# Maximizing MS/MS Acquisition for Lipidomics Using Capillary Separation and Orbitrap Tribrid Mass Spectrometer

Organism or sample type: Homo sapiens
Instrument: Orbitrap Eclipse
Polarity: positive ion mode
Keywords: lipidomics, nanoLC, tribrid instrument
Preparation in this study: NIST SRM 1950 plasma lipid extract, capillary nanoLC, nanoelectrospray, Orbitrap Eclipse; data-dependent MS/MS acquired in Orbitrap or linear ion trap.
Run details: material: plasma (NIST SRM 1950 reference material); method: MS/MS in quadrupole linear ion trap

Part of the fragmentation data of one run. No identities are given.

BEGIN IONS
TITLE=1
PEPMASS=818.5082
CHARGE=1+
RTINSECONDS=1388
71.008 3
95.018 2
125.037 2
162.930 12
164.887 7
184.065 100
184.822 6
185.224 9
186.124 2
198.016 5
281.281 6
313.330 3
599.500 3
637.261 4
637.598 14
760.332 5
761.493 49
END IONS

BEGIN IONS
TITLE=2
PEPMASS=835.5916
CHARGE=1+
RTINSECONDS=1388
70.924 3
81.114 7
83.098 3
85.094 2
86.076 3
95.064 9
122.998 3
137.067 2
184.061 73
185.050 13
186.098 6
239.153 3
313.287 4
575.584 100
END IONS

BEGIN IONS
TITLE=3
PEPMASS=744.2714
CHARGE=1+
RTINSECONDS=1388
68.996 8
70.973 2
74.036 3
83.052 10
85.122 2
97.069 8
147.015 27
183.999 8
240.215 51
266.271 5
314.314 2
490.082 34
534.024 9
538.872 3
598.531 8
619.589 4
620.080 4
620.518 100
700.289 24
END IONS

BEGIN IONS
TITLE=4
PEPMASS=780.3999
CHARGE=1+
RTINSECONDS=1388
87.039 22
95.097 3
97.054 3
97.893 7
125.966 8
183.999 100
313.277 4
478.408 8
496.398 18
524.391 9
542.364 2
597.537 5
END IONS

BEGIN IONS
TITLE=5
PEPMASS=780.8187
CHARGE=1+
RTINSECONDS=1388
183.921 100
313.273 2
478.379 6
496.444 11
524.369 5
597.545 3
END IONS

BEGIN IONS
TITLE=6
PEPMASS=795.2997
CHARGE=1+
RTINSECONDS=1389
86.051 11
104.113 4
125.161 3
162.919 7
184.071 100
185.071 14
186.003 2
198.080 4
226.189 13
240.264 11
255.167 3
489.887 3
534.031 7
574.294 2
612.857 2
632.067 2
700.271 3
736.516 8
744.296 14
777.327 3
END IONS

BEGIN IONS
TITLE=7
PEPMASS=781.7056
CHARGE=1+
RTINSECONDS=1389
87.094 29
126.059 3
183.962 100
185.940 2
496.402 3
497.384 4
525.412 2
END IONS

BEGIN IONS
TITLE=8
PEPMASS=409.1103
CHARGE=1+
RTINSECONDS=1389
57.000 39
69.102 10
71.097 8
83.092 8
84.896 12
95.104 9
97.093 12
100.949 6
111.073 14
121.032 9
123.081 7
175.136 8
203.197 6
229.040 66
241.107 25
254.982 6
270.943 55
289.009 8
297.210 100
325.041 6
353.069 6
391.388 8
END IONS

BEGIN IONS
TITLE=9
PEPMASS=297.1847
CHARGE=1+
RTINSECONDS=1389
55.002 5
56.909 100
69.008 4
71.060 4
73.071 3
81.053 5
83.061 5
91.077 9
93.069 3
95.066 3
133.012 4
185.037 5
225.062 8
227.051 22
229.082 2
241.092 31
281.042 4
282.996 5
END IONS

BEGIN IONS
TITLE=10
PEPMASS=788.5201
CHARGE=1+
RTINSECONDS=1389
81.087 2
86.063 4
95.102 3
184.033 100
184.974 18
267.124 9
268.299 11
284.317 2
310.334 7
311.274 16
648.527 14
END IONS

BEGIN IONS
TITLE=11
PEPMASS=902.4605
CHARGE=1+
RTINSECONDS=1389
79.023 2
81.039 5
83.047 3
91.095 3
95.008 6
104.117 4
109.070 5
119.088 3
121.068 4
135.111 3
146.926 4
203.163 3
265.199 3
305.941 28
339.322 50
602.344 3
617.660 6
625.574 100
626.259 4
633.556 4
END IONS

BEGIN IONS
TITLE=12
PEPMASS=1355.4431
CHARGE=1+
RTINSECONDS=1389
104.118 72
184.167 42
463.751 100
478.388 50
504.858 75
505.300 45
505.736 43
524.350 46
546.670 40
547.868 55
560.978 42
574.885 79
588.948 68
617.021 77
617.892 43
634.004 46
635.055 74
647.881 48
648.814 40
675.978 39
677.009 57
1203.416 47
END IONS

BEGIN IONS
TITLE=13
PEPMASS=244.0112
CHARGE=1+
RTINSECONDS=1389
54.984 78
72.928 22
83.042 100
111.946 6
114.154 3
129.949 4
132.099 2
157.919 4
159.947 18
161.979 3
170.077 3
184.114 2
187.919 4
216.063 10
233.931 2
END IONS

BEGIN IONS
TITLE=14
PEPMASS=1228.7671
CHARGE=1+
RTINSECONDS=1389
86.001 12
126.066 20
147.016 11
204.105 43
205.209 14
264.261 100
265.311 41
282.322 21
313.277 8
478.270 17
504.427 24
520.490 26
521.529 22
522.618 24
524.373 18
573.687 14
619.446 15
620.372 17
631.789 9
645.802 9
719.257 12
846.024 12
END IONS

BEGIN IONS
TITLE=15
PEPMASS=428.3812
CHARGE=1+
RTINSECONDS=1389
56.983 12
71.036 22
121.102 12
139.084 34
140.113 16
185.108 31
186.103 15
203.130 100
204.092 57
213.017 10
214.012 11
215.011 18
216.032 11
228.987 46
229.979 45
265.136 12
266.093 17
280.089 17
282.033 22
296.083 12
297.060 20
298.010 28
END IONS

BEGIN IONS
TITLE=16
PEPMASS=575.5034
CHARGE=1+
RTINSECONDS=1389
66.995 10
69.054 6
71.022 7
79.009 2
81.038 16
83.074 8
85.052 6
93.077 3
95.100 19
97.094 6
107.117 2
109.040 13
121.020 4
123.113 9
133.104 2
135.049 3
149.071 2
163.067 2
175.091 2
239.295 5
263.264 6
575.507 100
END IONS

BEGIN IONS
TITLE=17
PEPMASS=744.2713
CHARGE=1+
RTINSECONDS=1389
69.093 6
83.028 10
146.951 17
184.095 18
240.239 17
241.281 19
267.240 6
286.196 5
355.045 4
489.891 6
490.318 14
491.075 12
497.893 4
512.897 5
534.818 6
535.160 5
539.723 5
599.483 10
620.565 9
621.579 100
701.257 14
727.437 4
END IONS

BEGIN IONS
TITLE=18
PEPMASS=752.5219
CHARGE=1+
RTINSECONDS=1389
80.987 2
86.120 15
124.946 3
146.896 37
184.082 100
465.190 2
547.522 27
569.445 94
693.470 49
END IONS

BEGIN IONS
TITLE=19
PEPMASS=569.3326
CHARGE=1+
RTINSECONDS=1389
240.972 6
254.957 13
257.040 5
269.000 2
323.088 42
325.181 7
337.083 13
339.087 15
368.325 3
369.451 6
401.294 4
405.168 77
407.227 18
419.146 7
421.133 13
457.343 35
487.314 49
489.237 25
503.272 2
505.238 5
512.959 2
513.411 100
END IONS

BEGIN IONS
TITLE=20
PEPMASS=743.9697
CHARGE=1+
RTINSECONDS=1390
68.989 12
73.927 11
83.102 20
97.060 16
111.123 7
146.861 7
240.213 100
354.968 7
412.840 10
454.711 9
469.661 7
490.083 63
496.879 13
511.769 8
512.112 7
525.851 6
534.003 17
538.852 13
578.793 5
620.387 29
620.822 43
700.269 44
END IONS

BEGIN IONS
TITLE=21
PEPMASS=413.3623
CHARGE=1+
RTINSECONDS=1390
56.945 22
69.007 6
83.108 18
85.016 16
87.019 58
95.108 7
97.086 8
101.030 16
111.070 19
115.033 100
128.956 12
133.013 10
135.153 6
171.005 8
177.190 5
188.963 12
245.300 6
301.116 60
313.297 5
357.206 13
357.691 9
395.327 12
END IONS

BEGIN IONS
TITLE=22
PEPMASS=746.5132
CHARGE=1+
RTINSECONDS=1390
66.965 15
79.012 16
81.082 28
82.993 18
93.108 15
95.117 38
119.078 22
121.143 15
128.924 18
133.043 20
146.904 38
184.003 100
184.996 28
359.253 84
361.290 32
386.265 19
388.132 58
507.881 15
600.473 18
605.455 18
622.583 82
702.324 15
END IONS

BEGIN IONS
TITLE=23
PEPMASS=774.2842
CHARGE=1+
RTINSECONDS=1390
69.020 10
83.088 9
86.090 13
184.085 100
185.019 8
294.301 10
384.699 17
426.766 11
468.749 14
476.045 72
483.882 9
510.909 16
514.721 10
520.019 74
542.834 20
578.900 11
591.908 8
593.475 30
606.034 7
715.942 18
717.440 13
758.431 8
END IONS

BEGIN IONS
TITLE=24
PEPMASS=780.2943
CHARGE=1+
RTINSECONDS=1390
104.863 5
183.913 100
478.368 2
496.380 5
524.396 2
597.496 2
END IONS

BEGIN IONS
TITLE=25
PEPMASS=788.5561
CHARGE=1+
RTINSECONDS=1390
86.063 6
91.006 2
95.069 2
99.002 2
184.055 100
185.053 15
267.256 6
268.293 12
310.311 5
311.323 8
606.564 4
648.524 12
730.458 3
END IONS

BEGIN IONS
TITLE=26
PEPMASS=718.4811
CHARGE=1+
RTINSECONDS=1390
86.000 2
183.968 100
258.241 45
314.290 6
358.291 3
361.343 5
405.016 3
718.474 16
END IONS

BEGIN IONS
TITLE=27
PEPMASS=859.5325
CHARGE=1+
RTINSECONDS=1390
80.994 4
119.047 4
184.088 100
184.995 21
188.931 4
282.914 11
284.750 4
313.180 14
413.306 10
443.184 7
476.353 9
477.253 4
502.290 19
503.335 4
577.560 4
579.159 5
599.562 42
605.387 6
754.507 5
813.491 4
841.460 6
859.527 14
END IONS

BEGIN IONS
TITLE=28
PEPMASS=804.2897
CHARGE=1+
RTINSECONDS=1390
86.100 17
87.094 2
146.978 24
184.157 94
599.535 9
619.529 6
620.512 17
621.548 100
744.597 4
745.530 41
END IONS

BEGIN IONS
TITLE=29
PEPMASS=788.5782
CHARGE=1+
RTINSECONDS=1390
81.077 4
83.068 2
86.075 5
97.113 2
109.080 4
184.084 100
185.021 4
266.302 2
292.173 2
310.221 27
605.390 3
647.472 12
729.613 2
END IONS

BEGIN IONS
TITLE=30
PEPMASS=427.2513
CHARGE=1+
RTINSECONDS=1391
57.000 14
71.031 20
121.075 12
139.145 32
140.115 16
185.125 26
186.101 21
203.146 100
204.183 66
212.999 13
215.022 18
216.024 13
229.001 52
230.009 55
265.083 15
266.090 27
280.127 24
281.118 17
282.039 30
296.085 15
297.064 23
298.048 35
END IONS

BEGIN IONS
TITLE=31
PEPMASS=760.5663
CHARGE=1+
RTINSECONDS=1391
86.006 5
95.019 4
124.914 3
184.036 100
185.076 22
186.085 24
187.167 6
264.109 2
355.135 3
577.706 12
619.539 3
701.386 2
760.570 14
END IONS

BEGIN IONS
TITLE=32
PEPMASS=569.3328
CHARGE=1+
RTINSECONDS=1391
254.989 10
255.863 9
272.210 8
323.081 25
324.025 35
337.116 10
338.080 15
339.111 10
340.096 14
405.194 29
406.151 81
407.162 9
408.198 21
420.060 8
422.153 19
457.244 7
458.304 28
487.220 13
488.235 67
490.262 37
513.390 12
514.433 100
END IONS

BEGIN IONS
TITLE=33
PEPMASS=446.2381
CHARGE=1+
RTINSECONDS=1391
56.987 9
69.031 11
70.971 8
72.993 29
91.006 26
99.002 100
111.129 9
139.059 16
140.163 9
148.982 16
166.935 14
185.088 10
203.127 20
204.115 20
225.157 9
308.354 10
325.923 9
341.994 23
344.122 8
358.887 30
359.964 84
428.419 25
END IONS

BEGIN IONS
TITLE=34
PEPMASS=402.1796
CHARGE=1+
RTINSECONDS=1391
91.015 14
99.054 100
100.019 49
149.031 20
166.983 18
168.096 13
171.192 27
221.068 27
222.165 40
225.147 58
226.055 73
238.985 42
240.042 42
254.971 95
269.015 66
270.965 45
294.993 18
296.088 84
300.033 28
314.166 29
337.065 27
347.134 15
END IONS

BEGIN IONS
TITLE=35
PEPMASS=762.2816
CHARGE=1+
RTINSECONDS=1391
71.976 3
86.079 6
97.039 2
184.086 100
185.071 19
225.100 3
269.065 4
286.215 3
287.188 5
388.812 2
457.028 8
458.017 6
476.776 5
478.185 4
580.468 3
622.555 19
639.422 2
643.700 2
664.574 2
703.649 3
745.325 4
745.788 2
END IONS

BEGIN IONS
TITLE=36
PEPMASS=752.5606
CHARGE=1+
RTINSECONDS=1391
86.051 18
146.949 28
184.089 100
465.235 2
547.572 25
569.128 2
569.561 72
693.517 35
END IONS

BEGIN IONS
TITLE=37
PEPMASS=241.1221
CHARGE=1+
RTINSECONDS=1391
54.943 5
57.023 100
68.904 8
80.982 4
85.076 3
90.992 2
95.024 3
97.038 5
105.017 4
107.139 4
108.963 4
111.130 2
123.039 2
125.110 3
135.133 3
139.028 3
157.053 3
159.144 2
181.188 3
185.049 15
199.225 3
223.080 9
END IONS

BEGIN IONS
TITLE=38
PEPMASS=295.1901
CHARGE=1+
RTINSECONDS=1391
56.979 6
73.066 13
91.076 32
109.041 2
123.115 2
133.171 2
137.109 2
221.191 3
222.107 2
225.066 100
226.995 17
249.165 2
277.154 2
295.192 6
END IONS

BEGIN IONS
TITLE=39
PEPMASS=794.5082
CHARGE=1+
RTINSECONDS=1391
86.079 11
162.955 10
184.067 100
184.994 6
573.479 3
611.446 6
735.461 17
END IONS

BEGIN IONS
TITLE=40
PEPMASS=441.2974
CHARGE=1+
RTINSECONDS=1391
68.921 6
71.055 9
81.009 8
83.081 16
85.111 7
95.082 11
96.968 19
99.073 100
109.060 11
111.053 10
125.080 21
153.084 15
157.018 7
159.005 26
171.110 13
181.069 12
189.068 25
265.186 9
315.095 12
352.110 39
381.223 26
385.225 14
END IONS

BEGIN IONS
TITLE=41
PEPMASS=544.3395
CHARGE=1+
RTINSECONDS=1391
86.076 4
104.049 30
184.043 66
375.130 6
376.160 8
431.299 35
431.886 3
432.337 100
485.202 8
487.278 8
488.381 65
526.496 7
END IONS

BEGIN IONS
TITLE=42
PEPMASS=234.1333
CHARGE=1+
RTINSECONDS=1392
44.910 13
54.996 10
56.976 11
68.915 6
70.982 8
83.026 14
88.957 9
93.008 5
99.009 6
100.963 8
111.072 42
121.097 3
129.144 4
147.141 5
155.004 61
163.004 3
173.042 80
177.827 3
199.078 16
206.123 4
217.078 100
217.877 3
END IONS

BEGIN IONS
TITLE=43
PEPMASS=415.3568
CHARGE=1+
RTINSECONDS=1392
57.011 4
71.099 6
74.015 3
85.038 5
91.012 3
119.100 100
120.077 58
123.046 3
128.983 3
135.175 3
146.934 3
151.066 27
152.122 12
177.141 8
178.015 5
191.025 6
192.088 5
205.048 7
206.148 4
216.038 3
310.336 3
345.783 3
END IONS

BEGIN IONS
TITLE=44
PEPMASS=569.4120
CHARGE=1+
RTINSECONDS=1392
241.035 10
254.920 21
256.997 8
268.960 3
322.672 3
323.089 57
325.103 10
337.082 23
339.121 23
353.045 3
369.376 5
401.275 3
405.197 100
407.173 23
419.159 9
421.177 18
457.285 23
487.250 67
489.221 33
503.236 3
505.249 3
513.375 79
END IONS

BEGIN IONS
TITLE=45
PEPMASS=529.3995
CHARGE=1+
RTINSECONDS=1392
86.098 5
102.106 3
104.051 76
184.070 100
258.113 2
473.354 2
511.442 19
END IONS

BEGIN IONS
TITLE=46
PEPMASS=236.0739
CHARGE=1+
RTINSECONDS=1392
55.967 10
56.998 29
57.993 11
58.976 6
76.996 9
94.980 48
102.116 5
104.121 16
104.967 10
107.020 4
109.133 3
123.961 3
134.038 3
135.107 7
140.955 47
159.046 7
179.102 10
180.041 31
194.148 2
208.140 3
219.002 100
END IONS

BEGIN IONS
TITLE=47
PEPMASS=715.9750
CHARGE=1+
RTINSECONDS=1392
183.988 100
356.847 15
384.796 49
399.814 28
400.744 10
425.806 12
426.892 37
441.801 18
442.720 8
468.879 53
472.721 9
483.820 34
484.307 8
510.919 55
514.885 16
515.326 9
523.788 10
536.979 12
542.906 23
578.956 29
591.862 11
605.978 30
END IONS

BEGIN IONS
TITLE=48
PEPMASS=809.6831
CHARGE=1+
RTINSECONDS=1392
86.109 5
124.983 2
184.053 100
185.056 31
186.070 23
187.066 2
END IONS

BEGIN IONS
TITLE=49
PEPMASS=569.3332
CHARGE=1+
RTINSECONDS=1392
256.872 13
323.071 8
324.132 17
325.145 49
326.978 7
338.066 7
339.014 17
341.087 17
405.064 13
406.165 25
407.194 100
408.869 8
409.258 15
421.134 11
423.189 20
487.231 6
488.299 13
489.257 78
490.186 7
491.238 29
507.296 7
515.376 20
END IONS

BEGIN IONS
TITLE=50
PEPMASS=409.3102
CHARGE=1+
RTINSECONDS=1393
57.049 41
68.984 11
71.066 11
81.093 17
83.066 20
95.041 23
97.073 10
101.132 37
109.127 23
111.011 40
123.130 9
128.994 13
134.975 12
149.075 9
189.189 7
228.962 100
241.101 22
271.060 81
297.160 77
349.235 10
353.235 14
391.294 11
END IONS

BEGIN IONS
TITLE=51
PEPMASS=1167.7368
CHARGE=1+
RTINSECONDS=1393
98.069 17
172.034 17
250.091 98
252.260 22
255.924 12
263.999 92
264.323 44
282.209 12
503.253 13
504.392 16
516.545 16
534.544 100
535.173 47
567.467 29
622.317 12
657.270 14
696.552 30
770.474 14
778.542 12
849.589 12
858.675 20
896.465 19
END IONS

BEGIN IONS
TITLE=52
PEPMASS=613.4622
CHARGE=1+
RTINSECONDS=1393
135.096 4
271.169 14
295.189 8
327.221 24
331.191 10
333.102 9
351.098 5
387.185 7
389.225 15
405.253 9
417.289 3
445.307 63
461.329 20
471.360 4
473.317 17
501.419 91
527.400 5
529.390 11
555.453 4
556.412 17
557.456 100
595.518 5
END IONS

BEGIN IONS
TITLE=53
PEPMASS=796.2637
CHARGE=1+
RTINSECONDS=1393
71.026 5
86.063 17
102.073 14
146.952 6
162.794 4
184.060 100
185.079 10
226.139 10
240.240 3
431.013 4
465.358 7
502.315 5
506.391 3
613.529 53
614.038 4
663.556 6
668.029 4
672.543 4
737.426 28
737.876 9
750.366 4
778.443 5
END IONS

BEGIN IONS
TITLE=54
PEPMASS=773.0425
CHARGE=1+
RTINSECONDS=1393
85.093 31
166.983 36
221.023 100
224.962 56
294.921 65
295.357 49
299.027 97
300.011 56
313.135 36
368.948 47
370.221 34
423.736 42
465.920 43
480.800 53
489.756 35
490.200 49
507.717 33
508.155 47
534.079 45
561.839 30
575.928 51
712.783 30
END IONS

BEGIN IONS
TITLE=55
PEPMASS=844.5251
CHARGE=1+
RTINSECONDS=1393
86.006 4
162.926 5
184.066 12
252.294 9
264.249 100
282.100 4
490.446 4
502.504 10
504.545 10
520.575 15
661.282 2
661.656 4
785.539 11
END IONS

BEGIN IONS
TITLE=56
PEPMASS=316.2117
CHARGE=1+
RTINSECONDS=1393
54.948 20
56.951 38
71.079 15
80.964 22
84.969 15
92.012 11
102.035 54
109.137 12
139.101 16
140.121 13
148.947 13
150.054 11
159.108 11
176.116 31
186.131 8
203.207 11
203.979 11
216.110 100
217.107 10
227.126 26
259.940 18
299.243 10
END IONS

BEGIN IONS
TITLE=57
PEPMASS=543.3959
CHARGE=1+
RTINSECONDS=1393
375.248 11
430.880 3
431.330 100
487.353 56
END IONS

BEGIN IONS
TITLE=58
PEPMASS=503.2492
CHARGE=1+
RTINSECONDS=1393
86.008 5
120.966 4
148.991 9
166.950 5
254.755 9
255.095 15
268.895 11
270.877 8
281.127 6
298.975 15
337.097 68
338.997 22
344.782 4
345.187 4
353.073 16
391.163 5
415.140 6
419.224 100
421.154 51
437.093 6
447.392 17
485.242 8
END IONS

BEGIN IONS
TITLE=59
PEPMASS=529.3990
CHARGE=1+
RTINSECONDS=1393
86.057 5
104.052 73
104.999 22
127.143 2
184.101 100
184.790 5
185.130 19
347.180 4
355.395 2
369.343 10
418.293 3
474.350 3
512.377 22
END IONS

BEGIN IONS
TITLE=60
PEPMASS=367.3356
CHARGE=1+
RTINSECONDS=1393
56.912 19
58.965 14
69.078 17
81.082 15
83.084 16
95.092 23
97.104 15
109.040 15
133.093 11
145.162 21
147.131 13
159.104 35
161.052 20
173.164 24
197.064 100
213.201 10
227.119 17
241.116 13
244.048 10
255.182 15
311.180 12
349.283 13
END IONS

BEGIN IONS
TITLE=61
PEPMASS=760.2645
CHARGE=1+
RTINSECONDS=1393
69.037 7
71.051 16
80.996 23
83.112 18
95.115 42
97.081 12
109.100 22
111.107 5
123.098 15
137.099 9
184.081 100
185.084 23
186.064 18
187.111 5
221.268 4
238.287 11
239.255 31
256.145 6
282.299 5
300.202 45
355.013 6
522.032 26
END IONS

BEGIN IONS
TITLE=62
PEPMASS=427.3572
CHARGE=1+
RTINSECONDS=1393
57.067 8
71.047 11
81.088 4
111.096 4
121.130 10
139.145 26
185.096 22
197.055 14
198.934 6
203.154 86
210.996 4
213.022 22
215.018 32
229.048 100
230.950 12
265.073 38
279.113 30
281.038 41
295.124 19
297.134 51
347.192 17
363.162 10
END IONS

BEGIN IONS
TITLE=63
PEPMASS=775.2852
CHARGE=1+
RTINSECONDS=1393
71.060 24
81.030 33
83.082 34
84.982 26
95.025 55
109.037 34
123.139 28
137.144 14
184.067 42
239.218 77
300.293 100
427.792 13
484.768 12
511.922 29
515.751 13
521.971 73
522.486 12
544.039 21
594.493 18
607.029 15
718.518 12
760.303 91
END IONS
